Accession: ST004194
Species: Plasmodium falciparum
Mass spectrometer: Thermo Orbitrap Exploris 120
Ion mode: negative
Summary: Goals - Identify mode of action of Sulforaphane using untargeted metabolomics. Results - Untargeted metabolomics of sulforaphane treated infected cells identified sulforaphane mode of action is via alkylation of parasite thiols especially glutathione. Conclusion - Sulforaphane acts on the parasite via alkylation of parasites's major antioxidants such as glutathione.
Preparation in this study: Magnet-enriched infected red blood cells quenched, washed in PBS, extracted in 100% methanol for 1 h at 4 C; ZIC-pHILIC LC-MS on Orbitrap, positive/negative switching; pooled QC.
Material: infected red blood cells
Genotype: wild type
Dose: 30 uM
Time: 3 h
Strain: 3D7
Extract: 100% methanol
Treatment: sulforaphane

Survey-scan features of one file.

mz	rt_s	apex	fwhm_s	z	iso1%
874.555	871	8.1e4	28	1	64
1028.376	871	8.0e4	24	-	-
745.596	871	7.1e4	22	-	-
474.730	872	5.1e5	33	-	-
850.510	872	1.5e5	27	1	35
575.685	872	1.1e5	25	-	-
638.684	872	1.1e5	29	-	-
736.643	872	8.1e4	30	-	-
732.575	872	6.9e4	19	-	-
525.707	873	1.0e5	22	-	-
675.642	874	1.3e5	22	-	-
894.532	874	7.2e4	18	1	58
595.662	875	7.1e4	25	-	-
453.336	879	3.7e5	73	-	-
224.166	879	1.5e5	56	1	26
451.349	879	7.0e4	12	-	-
103.004	887	7.0e4	94	-	-
480.738	890	8.6e4	12	-	-
303.233	891	1.0e5	249	-	-
272.838	891	6.9e4	17	-	-
489.303	892	5.3e5	39	-	-
488.309	892	4.0e5	39	1	10
254.863	893	7.0e4	21	-	-
342.825	894	1.3e5	13	-	-
398.792	894	8.1e4	13	-	-
278.877	896	6.9e4	13	-	-
260.880	898	1.8e5	12	-	-
172.917	898	6.7e4	24	-	-
194.906	899	7.5e5	6	-	-
195.906	899	1.1e5	5	-	-
326.851	899	7.5e4	13	-	-
307.151	900	4.4e5	19	1	12
516.331	900	1.3e5	27	-	-
204.913	900	1.2e5	19	-	-
172.958	901	4.6e5	8	-	-
116.928	901	2.1e5	6	-	-
490.306	901	1.4e5	37	-	-
165.041	902	1.5e5	8	-	-
191.020	904	2.6e5	20	-	-
611.403	904	9.7e4	50	-	-
195.051	904	8.0e4	32	-	-
238.889	904	7.9e4	14	-	-
172.958	905	6.0e5	5	-	-
166.984	905	2.7e5	28	-	-
201.136	905	7.2e4	11	-	-
244.906	906	1.4e5	14	-	-
228.932	906	1.1e5	5	-	-
310.877	906	1.0e5	4	-	-
350.870	906	6.7e4	7	-	-
478.791	907	8.6e4	7	-	-
398.824	908	1.2e5	7	-	-
172.958	909	5.8e5	11	-	-
191.020	909	4.2e5	4	-	-
165.019	910	5.0e5	167	-	-
116.929	912	5.0e5	6	-	-
74.994	912	1.1e5	170	-	-
340.840	912	2.9e5	7	-	-
356.814	912	1.2e5	8	-	-
147.030	912	9.8e4	110	-	-
358.838	912	6.9e4	7	-	-
362.822	913	1.0e5	8	-	-
154.947	917	8.7e4	27	-	-
569.265	918	6.6e5	10	1	32
165.041	919	1.4e5	5	-	-
131.083	920	3.7e5	6	1	5
175.025	923	6.8e4	91	-	-
149.009	924	2.4e5	11	-	-
134.017	924	7.5e4	52	-	-
111.009	924	2.2e5	10	-	-
196.976	924	2.1e5	7	-	-
238.898	924	1.6e5	6	-	-
115.004	924	1.4e5	101	-	-
238.883	924	1.4e5	6	-	-
165.041	924	1.4e5	6	-	-
264.952	924	8.9e4	29	-	-
138.971	924	8.1e4	8	-	-
538.730	924	8.0e4	8	-	-
195.906	925	5.4e5	21	1	8
282.856	925	2.9e5	11	-	-
196.895	925	2.6e5	7	-	-
143.916	925	2.5e5	13	-	-
272.883	925	2.5e5	14	-	-
117.929	925	2.3e5	25	-	-
268.856	925	1.7e5	8	-	-
192.911	925	1.5e5	25	-	-
216.854	925	1.2e5	7	-	-
114.934	925	1.1e5	16	-	-
134.895	925	1.0e5	5	-	-
294.831	925	9.0e4	4	-	-
196.903	925	7.7e4	16	-	-
118.927	925	6.7e4	21	-	-
500.773	926	4.2e5	6	-	-
298.858	926	3.5e5	6	-	-
257.865	926	2.2e5	7	-	-
394.846	926	1.7e5	6	-	-
522.755	926	1.6e5	8	-	-
298.829	926	1.4e5	11	-	-
278.872	926	1.4e5	10	-	-
274.872	926	1.4e5	7	-	-
376.836	926	1.3e5	6	-	-
118.942	926	1.2e5	9	-	-
252.915	926	9.8e4	7	-	-
338.817	926	9.6e4	6	-	-
516.747	926	9.6e4	6	-	-
196.885	926	9.0e4	6	-	-
152.986	926	8.8e4	10	-	-
469.186	926	7.0e4	6	-	-
158.926	926	6.9e4	6	-	-
549.296	927	3.2e5	7	1	27
276.847	927	3.1e5	10	-	-
249.876	927	2.2e5	7	-	-
174.937	927	2.2e5	6	-	-
260.867	927	1.8e5	9	-	-
276.839	927	1.4e5	10	-	-
358.850	927	1.3e5	12	-	-
271.858	927	1.1e5	8	-	-
88.988	927	9.8e4	10	-	-
483.202	927	7.8e4	7	-	-
194.927	927	7.4e4	6	-	-
271.864	927	7.0e4	9	-	-
279.847	928	8.3e4	10	-	-
300.854	929	1.0e5	14	-	-
306.076	930	1.6e5	59	-	-
165.041	935	1.4e5	8	-	-
112.937	935	6.6e4	12	-	-
172.958	936	5.8e5	7	-	-
263.097	937	2.7e5	29	1	14
101.024	938	2.4e5	126	-	-
172.958	941	7.7e5	6	-	-
569.265	941	3.7e5	18	1	30
165.041	943	1.8e5	16	-	-
128.035	944	1.5e5	159	-	-
121.041	944	1.5e5	71	-	-
795.433	944	6.7e4	12	1	49
187.097	945	1.1e5	188	-	-
597.435	946	3.1e5	13	1	34
185.091	946	1.8e5	11	-	-
313.186	947	2.6e5	12	1	14
219.066	947	1.6e5	14	-	-
224.166	947	9.8e4	38	-	-
169.098	948	3.1e5	26	1	11
203.089	948	1.6e5	16	1	15
313.089	948	1.5e5	11	-	-
740.494	948	1.4e5	12	1	42
73.029	948	1.3e5	289	-	-
331.184	948	1.3e5	11	-	-
713.474	948	8.3e4	15	1	41
347.161	948	7.9e4	10	-	-
241.086	948	7.9e4	11	-	-
331.100	948	7.7e4	10	-	-
320.062	948	6.9e4	11	1	28
265.057	949	1.2e5	12	-	-
195.051	949	8.5e4	26	-	-
489.303	950	2.0e5	47	1	32
243.081	950	8.5e4	17	-	-
370.235	950	8.2e4	31	-	-
170.082	951	8.3e4	135	-	-
130.051	954	7.5e4	262	-	-
165.041	957	1.4e5	6	-	-
117.929	962	9.5e4	10	-	-
195.906	963	4.7e5	5	1	9
272.883	963	2.3e5	5	-	-
192.911	963	1.6e5	5	-	-
166.984	969	4.3e5	38	-	-
166.054	969	3.7e5	18	-	-
191.020	971	5.1e5	8	-	-
191.020	979	4.4e5	6	-	-
133.014	981	7.5e5	40	-	-
166.054	981	4.3e5	30	-	-
208.934	981	7.1e4	28	-	-
548.312	982	8.1e4	56	-	-
95.976	982	7.8e4	28	-	-
187.061	984	7.3e4	170	-	-
173.104	986	3.6e5	4	-	-
286.079	987	3.5e5	143	-	-
90.971	989	2.2e5	168	-	-
569.265	993	2.0e5	4	1	24
272.883	993	1.9e5	4	-	-
165.041	994	1.5e5	38	-	-
369.198	999	2.9e5	13	-	-
195.086	999	2.3e5	19	-	-
521.328	999	1.5e5	12	1	20
385.163	999	6.7e4	15	-	-
347.216	1000	1.7e5	14	1	15
384.192	1000	1.6e5	20	1	15
229.062	1000	1.4e5	19	-	-
213.084	1000	1.2e5	23	-	-
178.060	1000	8.3e4	19	-	-
369.186	1000	7.4e4	13	-	-
131.083	1001	3.9e5	17	1	5
597.387	1002	1.7e5	45	-	-
164.035	1003	2.4e5	83	-	-
184.994	1003	1.1e5	42	-	-
167.983	1003	9.7e4	35	-	-
460.190	1003	8.6e4	19	-	-
121.041	1007	1.3e5	14	-	-
117.929	1007	1.2e5	4	-	-
143.915	1007	8.6e4	6	-	-
118.918	1007	8.1e4	5	-	-
116.929	1016	6.4e5	4	-	-
195.906	1016	3.6e5	7	-	-
272.883	1016	1.9e5	8	-	-
569.265	1016	1.1e5	5	-	-
192.911	1016	1.0e5	4	-	-
166.054	1019	5.2e5	26	-	-
117.929	1020	8.2e4	5	-	-
448.230	1026	1.8e5	61	-	-
121.041	1029	1.2e5	20	-	-
166.054	1030	5.4e5	16	-	-
166.984	1039	5.6e5	28	-	-
272.894	1041	8.8e4	47	-	-
195.906	1044	2.3e5	4	-	-
192.911	1044	6.9e4	4	-	-
164.035	1058	2.3e5	48	-	-
611.403	1059	2.0e5	46	1	32
327.181	1061	8.5e4	25	-	-
587.359	1062	2.2e5	8	1	37
220.971	1062	8.5e4	4	-	-
293.184	1062	7.3e4	3	-	-
251.096	1063	5.7e5	6	1	12
356.171	1063	5.7e5	6	1	18
127.948	1063	4.6e5	5	-	-
235.953	1063	4.4e5	5	-	-
210.932	1063	4.0e5	5	-	-
329.153	1063	3.4e5	6	1	17
286.912	1063	3.4e5	4	-	-
173.957	1063	3.2e5	5	1	15
313.931	1063	3.1e5	4	-	-
200.986	1063	1.8e5	6	-	-
174.955	1063	1.7e5	6	-	-
184.958	1063	1.7e5	6	-	-
240.067	1063	1.7e5	6	-	-
463.191	1063	1.6e5	4	-	-
309.170	1063	1.6e5	10	-	-
288.909	1063	1.5e5	4	-	-
357.061	1063	1.5e5	12	1	17
254.883	1063	1.4e5	5	-	-
269.941	1063	1.4e5	6	-	-
200.002	1063	1.4e5	6	-	-
233.924	1063	1.4e5	5	-	-
461.160	1063	1.3e5	9	-	-
168.981	1063	1.2e5	6	-	-
425.061	1063	1.1e5	4	-	-
78.919	1063	9.5e4	6	-	-
209.934	1063	9.3e4	4	-	-
183.974	1063	9.1e4	6	-	-
199.007	1063	8.6e4	6	-	-
244.961	1063	8.4e4	6	-	-
154.966	1063	8.0e4	5	-	-
338.001	1063	8.0e4	5	-	-
80.917	1063	7.9e4	4	-	-
136.991	1063	7.8e4	10	-	-
112.937	1063	7.8e4	7	-	-
234.921	1063	7.6e4	6	-	-
137.987	1063	6.8e4	10	-	-
256.062	1063	6.6e4	10	-	-
166.054	1064	6.5e5	6	-	-
310.902	1064	6.1e5	4	-	-
292.892	1064	4.5e5	4	-	-
154.947	1064	4.1e5	6	-	-
95.976	1064	3.2e5	6	-	-
545.118	1064	2.8e5	5	1	23
139.007	1064	2.7e5	11	-	-
272.883	1064	2.6e5	5	-	-
370.869	1064	2.2e5	4	-	-
414.876	1064	1.7e5	5	-	-
396.865	1064	1.5e5	6	-	-
304.928	1064	1.4e5	5	-	-
347.918	1064	1.4e5	4	-	-
311.902	1064	1.1e5	4	-	-
293.891	1064	9.3e4	4	-	-
475.842	1064	8.2e4	5	-	-
366.047	1064	7.4e4	6	-	-
194.940	1064	6.9e4	7	-	-
348.934	1064	6.7e4	10	-	-
236.105	1066	6.6e5	12	1	13
220.147	1066	1.3e5	16	-	-
312.891	1067	1.8e5	10	-	-
330.902	1067	1.4e5	11	-	-
242.176	1067	9.4e4	18	-	-
185.075	1068	4.8e5	7	-	-
121.041	1068	1.6e5	21	-	-
391.153	1068	7.3e4	5	-	-
252.924	1068	2.9e5	11	-	-
234.914	1068	2.4e5	12	-	-
132.868	1068	1.3e5	12	-	-
533.311	1068	1.2e5	7	2	56
420.226	1068	1.0e5	9	2	56
519.344	1068	1.0e5	7	-	-
646.394	1068	7.8e4	8	-	-
599.399	1068	7.3e4	5	-	-
254.913	1068	6.8e4	14	-	-
357.141	1069	5.5e5	11	1	17
745.513	1069	3.6e5	8	1	45
174.947	1069	2.3e5	14	-	-
191.020	1069	2.1e5	15	-	-
571.368	1069	2.0e5	9	1	41
585.383	1069	1.6e5	12	-	-
547.317	1069	1.4e5	9	-	-
295.182	1069	1.4e5	13	-	-
306.077	1069	8.7e4	13	-	-
548.312	1070	4.7e5	9	-	-
591.343	1070	3.1e5	14	1	37
93.001	1070	1.1e5	34	-	-
565.274	1070	8.5e4	8	-	-
386.035	1070	7.0e4	6	-	-
645.426	1070	6.6e4	5	-	-
221.155	1071	6.9e5	32	-	-
178.067	1071	4.5e5	12	2	16
261.137	1071	3.5e5	11	1	15
623.333	1071	2.5e5	10	1	34
238.892	1071	1.2e5	8	-	-
837.509	1071	1.1e5	6	-	-
439.140	1071	1.1e5	14	-	-
202.984	1071	1.0e5	14	-	-
225.168	1071	7.9e4	5	-	-
823.493	1071	7.6e4	5	-	-
241.181	1071	7.4e4	7	-	-
316.338	1071	7.2e4	5	-	-
524.327	1071	7.1e4	8	2	103
488.309	1072	7.5e5	10	-	-
399.188	1072	4.5e5	9	1	20
479.181	1072	3.3e5	14	1	25
703.432	1072	3.2e5	7	1	41
171.139	1072	2.9e5	18	-	-
285.134	1072	1.8e5	14	-	-
655.321	1072	1.4e5	14	-	-
193.080	1072	1.3e5	11	-	-
714.477	1072	1.2e5	15	-	-
130.087	1072	9.9e4	288	-	-
181.014	1072	9.6e4	4	-	-
264.952	1072	8.6e4	16	-	-
257.176	1072	7.7e4	13	-	-
543.143	1072	7.6e4	13	-	-
215.165	1072	7.5e4	8	-	-
179.065	1072	6.5e4	8	-	-
465.165	1073	5.8e5	14	1	15
224.166	1073	2.1e5	7	-	-
787.532	1073	1.8e5	10	-	-
294.135	1073	1.6e5	15	-	-
330.050	1073	1.3e5	9	-	-
244.985	1073	1.3e5	8	-	-
581.287	1073	1.1e5	13	-	-
529.127	1073	1.1e5	15	-	-
209.155	1073	1.1e5	18	-	-
531.335	1073	9.9e4	14	-	-
836.542	1073	8.9e4	9	-	-
838.561	1073	7.3e4	12	-	-
134.865	1073	6.9e4	12	-	-
111.020	1073	6.8e4	15	-	-
863.566	1074	5.0e5	17	1	57
336.898	1074	3.6e5	16	1	22
277.145	1074	3.3e5	6	-	-
627.283	1074	1.8e5	13	1	51
276.932	1074	1.8e5	14	-	-
185.155	1074	1.5e5	12	-	-
258.921	1074	1.3e5	12	-	-
861.550	1074	1.2e5	15	-	-
589.328	1074	1.1e5	15	-	-
633.176	1074	1.1e5	13	-	-
296.044	1074	1.0e5	5	-	-
579.241	1074	9.0e4	14	-	-
335.902	1074	8.4e4	13	-	-
186.073	1074	8.2e4	13	-	-
200.088	1074	8.2e4	7	-	-
773.513	1074	7.5e4	15	-	-
812.544	1074	6.8e4	15	-	-
76.970	1075	7.5e5	13	-	-
120.032	1075	1.7e5	10	-	-
176.936	1075	1.7e5	26	-	-
535.291	1075	1.1e5	14	-	-
853.451	1075	1.1e5	8	-	-
278.140	1075	9.1e4	5	-	-
661.421	1075	7.9e4	5	-	-
495.323	1076	4.1e5	25	1	36
96.977	1076	2.9e5	7	-	-
198.954	1076	1.3e5	23	-	-
355.187	1076	9.8e4	14	-	-
470.009	1076	8.3e4	9	-	-
459.796	1076	8.2e4	5	-	-
253.086	1076	8.0e4	5	-	-
288.156	1077	3.9e5	11	-	-
391.296	1077	2.0e5	15	-	-
308.057	1077	1.5e5	15	-	-
473.311	1077	1.1e5	10	-	-
715.471	1077	1.0e5	15	-	-
230.986	1077	9.8e4	10	-	-
82.030	1077	7.0e4	145	-	-
96.970	1078	5.7e5	23	-	-
95.980	1078	4.3e5	12	-	-
531.255	1078	3.6e5	10	1	40
580.284	1078	3.6e5	10	-	-
597.301	1078	2.5e5	9	-	-
267.109	1078	2.3e5	14	-	-
207.139	1078	1.7e5	14	-	-
198.059	1078	1.2e5	5	-	-
766.540	1078	9.5e4	8	-	-
124.040	1078	7.8e4	150	-	-
746.402	1078	7.7e4	7	-	-
96.977	1079	2.8e5	6	-	-
